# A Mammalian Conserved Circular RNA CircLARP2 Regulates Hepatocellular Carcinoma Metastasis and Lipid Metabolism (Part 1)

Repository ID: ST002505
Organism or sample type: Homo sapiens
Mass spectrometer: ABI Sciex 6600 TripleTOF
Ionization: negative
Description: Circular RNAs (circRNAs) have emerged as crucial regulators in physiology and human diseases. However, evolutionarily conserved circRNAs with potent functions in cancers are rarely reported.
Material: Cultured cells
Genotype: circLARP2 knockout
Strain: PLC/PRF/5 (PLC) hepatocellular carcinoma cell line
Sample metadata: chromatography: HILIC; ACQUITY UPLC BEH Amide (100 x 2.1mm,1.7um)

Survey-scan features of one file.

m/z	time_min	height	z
650.8703	6.59	1.2e5	-
961.6086	6.61	6.0e5	1
951.5794	6.61	4.9e5	1
576.8656	6.61	1.8e5	-
556.8837	6.61	1.3e5	-
978.5997	6.61	1.1e5	1
278.9159	6.63	1.4e5	-
459.3290	6.65	9.8e4	1
306.9201	6.66	2.4e5	-
505.3346	6.66	1.7e5	1
550.8666	6.66	1.2e5	-
903.4673	6.68	3.6e5	2
717.4750	6.75	9.7e4	-
720.4854	6.77	1.9e5	1
644.8535	6.77	1.3e5	-
610.4478	6.79	2.0e5	1
374.9080	6.82	1.5e5	-
817.5063	6.89	2.6e5	1
572.8551	6.89	9.6e4	-
588.3669	6.91	1.4e5	1
520.3792	6.93	5.7e5	1
1340.7748	6.95	3.8e5	1
805.4904	6.95	3.1e5	1
564.3463	6.97	1.8e5	1
459.3290	7.06	1.4e5	1
1372.8005	7.06	1.3e5	1
705.5219	7.07	8.3e5	1
855.5066	7.07	4.0e5	1
645.5001	7.07	2.0e5	1
773.5098	7.07	1.9e5	1
422.3656	7.11	6.0e5	1
396.3497	7.11	3.7e5	1
490.3534	7.11	1.6e5	1
820.5744	7.14	1.0e6	1
888.5622	7.14	1.8e5	1
867.5219	7.14	1.5e5	1
956.5502	7.14	1.1e5	1
760.5522	7.14	1.0e5	1
582.8827	7.18	2.0e5	1
504.8673	7.18	1.3e5	-
818.5586	7.18	1.0e5	1
763.5638	7.22	7.4e5	1
831.5521	7.22	1.7e5	1
703.5426	7.22	1.3e5	1
621.4397	7.23	1.4e5	1
720.4854	7.23	1.2e5	-
352.9212	7.23	1.1e5	-
1243.7213	7.25	1.7e5	1
708.4855	7.25	9.4e4	1
780.5193	7.27	1.5e5	1
796.5168	7.32	5.3e5	1
717.4742	7.32	1.8e5	1
731.5380	7.34	3.9e5	1
1438.7724	7.34	3.2e5	1
855.5064	7.36	8.2e5	1
923.4957	7.36	1.5e5	1
1506.7602	7.36	1.0e5	1
675.5106	7.38	1.4e5	1
735.5330	7.39	4.8e5	1
803.5210	7.39	1.2e5	1
690.4536	7.41	2.0e5	1
1167.7055	7.45	3.4e5	1
1442.8069	7.45	1.8e5	1
769.5054	7.45	1.6e5	-
1269.7372	7.46	3.5e5	1
1516.8438	7.48	3.4e5	1
824.5365	7.48	1.8e5	1
1337.7253	7.48	1.4e5	1
1017.5012	7.48	1.3e5	-
861.4930	7.48	1.3e5	-
1159.6446	7.48	9.5e4	1
949.5119	7.50	3.6e5	1
1085.4842	7.50	1.0e5	1
1081.6674	7.52	2.3e5	1
734.5011	7.52	1.8e5	1
1035.6623	7.52	1.5e5	1
1018.5033	7.54	1.0e5	-
706.5057	7.55	1.4e5	-
843.5088	7.55	1.2e5	1
1370.7839	7.57	5.3e5	1
678.4739	7.57	3.4e5	-
720.4471	7.57	1.3e5	-
652.4583	7.59	6.8e5	1
894.5839	7.59	1.3e5	-
1040.6410	7.61	6.9e5	1
829.5359	7.61	3.5e5	1
743.4897	7.61	2.3e5	1
1431.7702	7.61	2.0e5	-
1419.7664	7.61	1.4e5	-
1108.6285	7.61	1.2e5	-
1420.2707	7.61	1.2e5	1
1452.7602	7.61	9.6e4	-
793.5055	7.62	1.2e6	1
1490.7644	7.62	9.2e5	1
1388.7827	7.62	7.5e5	2
1423.2786	7.62	5.5e5	1
701.5264	7.62	3.6e5	1
1439.7630	7.62	3.1e5	-
1484.7472	7.62	2.7e5	1
1552.7332	7.62	2.7e5	1
